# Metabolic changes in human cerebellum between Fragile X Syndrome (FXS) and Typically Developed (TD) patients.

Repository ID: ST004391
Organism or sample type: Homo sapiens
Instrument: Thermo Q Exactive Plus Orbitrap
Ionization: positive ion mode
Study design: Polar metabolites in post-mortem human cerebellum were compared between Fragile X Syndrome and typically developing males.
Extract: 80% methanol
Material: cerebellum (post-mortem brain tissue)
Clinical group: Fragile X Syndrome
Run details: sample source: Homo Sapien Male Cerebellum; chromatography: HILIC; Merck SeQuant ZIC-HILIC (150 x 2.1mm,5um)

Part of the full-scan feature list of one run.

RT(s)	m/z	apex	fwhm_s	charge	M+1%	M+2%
74	165.139	2.4e4	45	-	-	-
74	84.064	2.4e4	61	-	-	-
74	156.077	2.0e4	29	-	-	-
74	87.056	1.9e4	13	-	-	-
74	149.096	1.8e4	9	-	-	-
74	154.098	1.6e4	10	-	-	-
75	113.103	4.1e4	15	-	-	-
75	132.089	2.1e4	20	-	-	-
75	118.069	2.1e4	12	-	-	-
75	86.084	2.0e4	34	-	-	-
75	231.134	1.9e4	28	-	-	-
75	544.457	1.9e4	12	-	-	-
75	164.136	1.7e4	22	-	-	-
76	280.097	3.0e4	44	-	-	-
76	186.197	2.7e4	10	-	-	-
76	229.170	2.0e4	20	-	-	-
76	401.247	1.8e4	15	-	-	-
76	198.128	1.8e4	13	-	-	-
78	157.097	3.1e4	60	-	-	-
78	108.081	2.9e4	59	-	-	-
78	377.229	2.6e4	34	-	-	-
78	163.123	2.1e4	19	-	-	-
78	88.095	1.7e4	20	-	-	-
78	302.196	1.4e4	13	-	-	-
79	233.915	9.3e4	10	-	-	-
79	156.158	6.6e4	23	-	-	-
79	533.387	2.2e4	23	-	-	-
79	219.174	2.1e4	13	-	-	-
79	129.066	2.0e4	47	-	-	-
81	133.101	2.2e4	22	-	-	-
81	357.147	1.7e4	7	-	-	-
81	181.060	1.5e4	12	-	-	-
81	144.064	1.5e4	7	-	-	-
81	316.284	1.4e4	10	-	-	-
82	164.067	2.4e4	13	-	-	-
82	565.566	2.1e4	22	-	-	-
82	139.087	2.1e4	57	-	-	-
82	300.195	2.0e4	19	-	-	-
82	266.013	1.8e4	13	-	-	-
82	160.116	1.7e4	10	-	-	-
